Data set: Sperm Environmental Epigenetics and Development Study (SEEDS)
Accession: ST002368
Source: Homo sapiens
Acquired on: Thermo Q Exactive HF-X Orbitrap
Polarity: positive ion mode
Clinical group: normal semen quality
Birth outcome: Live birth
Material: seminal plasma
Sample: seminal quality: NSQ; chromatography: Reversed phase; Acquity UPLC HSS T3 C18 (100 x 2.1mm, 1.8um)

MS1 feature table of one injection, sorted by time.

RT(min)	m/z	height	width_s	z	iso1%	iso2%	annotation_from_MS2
0.82	101.023	1.1e8	4	1	4	-
0.82	83.013	6.1e7	3	1	3	-
0.82	157.013	4.9e7	3	-	-	-
0.82	193.034	4.5e7	3	1	7	-	C6H9O7+
0.82	129.018	4.1e7	6	1	5	-
0.82	115.039	2.9e7	4	1	5	-
0.83	277.103	3.8e8	4	1	11	-	.gamma.-Glutamyl-L-glutamic Acid, C10H16N2O7 [M+H]+
0.85	267.109	2.0e8	7	1	12	-	C11H15N4O4+
0.85	212.109	4.7e7	4	-	-	-
0.87	160.133	1.9e8	5	1	8	-	C8H18NO2+
0.87	177.039	1.5e8	4	-	-	-	C6H9O6+
0.87	274.092	3.9e7	8	1	12	-	C11H16NO7+
0.87	675.246	2.7e7	4	1	28	-	C25H43N2O19+
0.88	118.086	7.0e7	4	-	-	-
0.90	369.188	8.4e7	4	3	55	-
0.90	553.278	4.4e7	4	2	51	-
0.92	118.086	5.7e9	6	1	0	-
0.92	72.081	8.6e8	4	1	5	-
0.92	119.090	3.4e8	5	1	8	-
0.92	315.166	9.5e7	7	1	14	-	C13H23N4O5+
0.92	244.093	6.9e7	4	1	9	-
0.92	372.188	3.9e7	7	1	15	-	C15H26N5O6+
0.94	252.095	3.8e7	6	1	9	-
0.96	72.081	6.1e8	4	1	7	-
0.98	204.123	1.8e9	5	1	10	1	C9H18NO4+
0.98	230.114	5.1e8	5	1	9	1
0.98	186.113	1.0e8	5	1	10	-
0.98	196.061	9.5e7	5	1	10	-
0.98	213.087	4.8e7	5	1	10	-	C9H13N2O4+
0.98	195.077	4.6e7	5	1	9	-	C9H11N2O3+
0.98	171.076	4.3e7	5	1	7	-	C7H11N2O3+
0.98	85.028	3.9e7	5	1	4	-	C4H5O2+
0.98	212.103	3.1e7	5	1	10	-	C9H14N3O3+
0.98	203.103	3.1e7	9	1	12	-	C8H15N2O4+
0.98	407.652	2.9e7	5	2	36	-
1.00	186.087	9.9e7	4	-	-	-
1.00	353.174	3.9e7	4	-	-	-
1.06	217.082	4.6e7	5	-	-	-	C8H13N2O5+
1.06	378.151	3.0e7	6	1	16	-
1.06	190.964	3.0e7	7	-	-	-
1.08	286.151	3.9e7	3	-	-	-
1.10	104.107	1.1e8	13	-	-	-
1.10	147.029	4.5e7	4	-	-	-	C5H7O5+
1.10	104.053	3.6e7	3	1	4	-	C4H10NS+
1.11	150.058	6.7e8	5	1	6	6
1.13	129.018	1.6e9	5	1	4	1	C5H5O4+
1.13	139.003	8.8e8	5	1	6	1	C6H3O4+
1.13	147.029	6.8e8	4	1	0	1	C5H7O5+
1.13	175.024	2.7e8	3	1	7	1	C6H7O6+
1.13	193.034	2.4e8	10	1	7	1	Citric acid, C6H8O7 [M+H]+
1.13	130.022	8.8e7	5	1	2	-
1.13	210.061	6.9e7	11	1	7	-	Citric acid, C6H8O7 [M+NH4]+
1.13	171.029	5.0e7	5	1	7	-	C7H7O5+
1.13	187.108	4.8e7	3	-	-	-	C8H15N2O3+
1.13	148.032	3.8e7	5	1	18	-
1.13	437.973	3.6e7	10	-	-	-
1.13	143.034	3.5e7	5	1	6	-	C6H7O4+
1.15	129.018	1.3e9	4	1	5	1	C5H5O4+
1.15	111.008	3.0e8	9	1	5	1	C5H3O3+
1.19	169.036	1.2e9	6	1	5	-	C5H5N4O3+
1.19	361.062	6.2e7	5	1	12	-	C11H13N4O10+
1.21	215.016	1.2e9	11	1	0	1
1.21	187.108	2.3e8	10	1	9	1	C8H15N2O3+
1.21	258.108	1.0e8	7	1	10	-	C10H16N3O5+
1.21	308.021	9.3e7	11	2	19	-
1.21	216.020	7.8e7	11	1	2	1
1.21	407.043	5.9e7	11	1	14	3
1.21	212.008	3.1e7	14	1	3	-
1.23	129.018	1.1e9	6	1	0	-	C5H5O4+
1.23	139.003	6.5e8	5	-	-	-	C6H3O4+
1.23	116.071	4.2e7	8	1	5	-
1.25	123.055	8.2e7	6	-	-	-
1.25	245.077	5.7e7	3	1	9	-	C9H13N2O6+
1.26	368.659	7.7e7	5	2	28	-
1.29	262.128	7.1e7	5	1	11	-
1.29	138.049	6.5e7	5	1	4	-
1.29	210.598	3.8e7	4	-	-	-
1.31	396.151	4.7e7	5	1	18	-
1.33	248.149	3.1e8	5	1	12	-	CAR 4:0;O, C11H21NO5 [M+H]+
1.33	152.032	6.5e7	3	-	-	-
1.33	131.053	3.0e7	5	1	10	-
1.34	104.107	1.0e8	12	-	-	-
1.36	235.061	4.9e8	6	1	7	3
1.36	166.072	3.5e8	5	-	-	-	C6H8N5O+
1.36	177.058	2.8e8	6	1	7	3	C7H13O3S+
1.36	159.047	1.5e8	5	1	6	3	C7H11O2S+
1.36	335.097	1.3e8	5	1	10	7	C13H19O10+
1.36	135.011	1.1e8	5	1	3	3	C4H7O3S+
1.36	306.100	3.9e7	6	1	11	-	C12H20NO6S+
1.36	232.052	2.8e7	4	-	-	-
1.41	104.107	8.9e7	11	-	-	-
1.41	157.013	4.6e7	4	1	10	1	C6H5O5+
1.41	111.008	2.7e7	4	1	8	-	C5H3O3+
1.42	130.050	4.0e8	9	-	-	-
1.42	139.003	1.6e8	5	1	7	1	C6H3O4+
1.42	197.006	8.5e7	5	1	7	1
1.51	310.140	3.4e8	5	-	-	-	C14H20N3O5+
1.51	259.104	1.8e8	5	-	-	-	Acadesine, C9H14N4O5 [M+H]+
1.51	217.118	1.4e8	16	1	9	-	H-thr-pro-oh, C9H16N2O4 [M+H]+
1.51	128.046	4.2e7	5	-	-	-	C4H6N3O2+
1.51	110.035	3.4e7	5	-	-	-
1.55	248.149	2.4e8	3	-	-	-	CAR 4:0;O, C11H21NO5 [M+H]+
1.57	182.081	9.5e9	6	1	10	1
1.57	136.076	2.1e9	7	1	9	-	C8H10NO+
1.57	165.055	1.8e9	6	1	9	-
1.57	147.044	4.2e8	5	1	9	-	C9H7O2+
1.57	95.049	1.8e8	4	1	6	-
1.57	121.065	8.8e7	3	1	7	1	C8H9O+
1.57	124.048	7.6e7	5	1	2	-
1.57	363.155	6.9e7	4	1	17	2	C18H23N2O6+
1.57	137.060	4.1e7	6	1	10	-
1.57	103.054	3.0e7	6	1	8	-
1.57	118.065	2.9e7	6	-	-	-	C8H8N+
1.57	183.078	2.7e7	6	1	15	-
1.57	107.049	2.7e7	3	1	7	-
1.58	123.044	9.5e8	4	1	4	-
1.58	147.044	3.6e8	4	1	11	-	C9H7O2+
1.58	91.054	2.2e8	4	1	7	-
1.60	119.049	4.2e8	4	1	9	-	C8H7O+
1.60	121.065	7.0e7	4	1	9	2	C8H9O+
1.71	245.077	1.9e8	4	1	10	-
1.71	230.186	4.4e7	5	-	-	-
1.73	113.035	4.0e8	5	-	-	-
1.73	267.059	2.6e8	6	1	10	1
1.73	104.107	6.7e7	10	-	-	-
1.73	233.113	3.8e7	5	-	-	-	C9H17N2O5+
1.75	133.105	5.3e8	3	-	-	-
1.75	87.100	1.4e8	6	-	-	-
1.75	132.099	4.9e7	7	1	10	-
1.75	132.105	4.8e7	4	-	-	-
1.76	132.106	3.0e7	4	-	-	-
1.78	86.096	1.6e9	4	1	0	-
1.78	133.105	4.1e8	5	-	-	-
1.78	154.084	4.6e7	6	-	-	-
1.80	235.061	3.1e7	5	-	-	-
1.82	86.097	5.8e8	5	-	-	-
1.85	139.003	3.1e7	4	-	-	-
1.87	240.109	6.8e7	5	1	10	-	Dihydrobiopterin, C9H13N5O3 [M+H]+
1.89	104.107	4.9e7	7	-	-	-
1.89	132.098	4.2e7	6	-	-	-
1.89	133.099	2.8e7	5	1	7	-
1.90	132.099	6.4e7	7	-	-	-
1.90	134.106	3.8e7	8	1	6	-
1.93	86.096	1.4e9	7	1	6	-
1.93	133.105	5.5e8	7	1	3	-
1.93	154.084	9.0e7	7	1	6	-
1.94	132.105	3.3e7	8	-	-	-
1.99	86.096	4.3e8	6	-	-	-
2.04	127.037	3.2e7	6	1	4	-
2.11	104.107	5.4e7	14	-	-	-
2.13	218.139	3.3e8	4	1	16	1
2.13	238.094	3.8e7	4	-	-	-	Biopterin, C9H11N5O3 [M+H]+
2.23	331.161	5.8e8	9	2	32	-
2.23	661.316	2.8e7	7	1	29	6	C26H45N8O12+
2.33	364.156	6.5e7	6	3	54	-
2.38	365.659	5.9e7	9	2	30	-
2.42	418.193	8.1e7	6	1	17	2	C16H28N5O8+
2.45	395.683	4.7e8	7	2	38	-
2.45	372.667	8.1e7	9	2	30	-
2.52	104.107	4.2e7	20	-	-	-
2.52	364.156	3.1e7	6	-	-	-
2.54	168.063	1.4e8	6	1	7	-
2.54	146.081	7.5e7	4	1	7	-
2.57	267.150	1.3e8	6	2	24	-
2.62	259.632	2.6e8	4	2	22	-
2.64	268.104	6.1e7	4	-	-	-	C10H14N5O4+
2.64	331.161	5.6e7	4	2	29	-
2.68	153.066	1.7e8	4	1	7	-	C7H9N2O2+
2.71	395.683	6.8e8	4	2	39	-
2.73	296.153	1.5e8	4	2	25	-
2.73	287.148	3.0e7	4	-	-	-
2.75	184.061	3.4e8	6	1	8	-
2.75	231.632	8.7e7	6	-	-	-
2.75	166.050	4.5e7	6	-	-	-
2.75	206.042	4.0e7	6	-	-	-
2.80	547.236	3.1e7	4	1	24	-	C21H35N6O11+
2.82	104.107	3.7e7	13	-	-	-
2.90	424.193	2.1e8	9	1	11	-
2.90	262.165	1.5e8	9	1	14	-	CAR 5:0;O, C12H23NO5 [M+H]+
2.95	375.115	3.7e7	4	-	-	-
3.07	324.153	1.4e9	6	-	-	-
3.14	104.107	3.2e7	27	-	-	-
3.17	249.076	3.0e7	6	1	8	-
3.36	166.086	7.5e9	5	1	4	-
3.36	167.090	7.3e8	3	1	5	-
3.36	121.084	3.2e8	3	1	4	-
3.36	188.068	1.7e8	5	-	-	-
3.36	107.049	8.1e7	5	1	8	-
3.36	247.129	7.0e7	6	1	12	-	C10H19N2O5+
3.36	95.049	3.7e7	4	-	-	-	C6H7O+
3.36	120.083	2.9e7	3	-	-	-
3.37	103.054	3.4e8	3	1	10	-	C8H7+
3.49	482.722	4.0e7	6	2	51	-
3.49	482.972	3.8e7	6	-	-	-
3.49	104.107	3.0e7	18	-	-	-
3.52	100.076	1.3e8	4	1	6	-
3.52	122.058	5.4e7	4	-	-	-
3.52	166.072	4.6e7	4	-	-	-
3.54	113.035	7.6e7	6	-	-	-
3.56	167.056	6.5e7	6	-	-	-
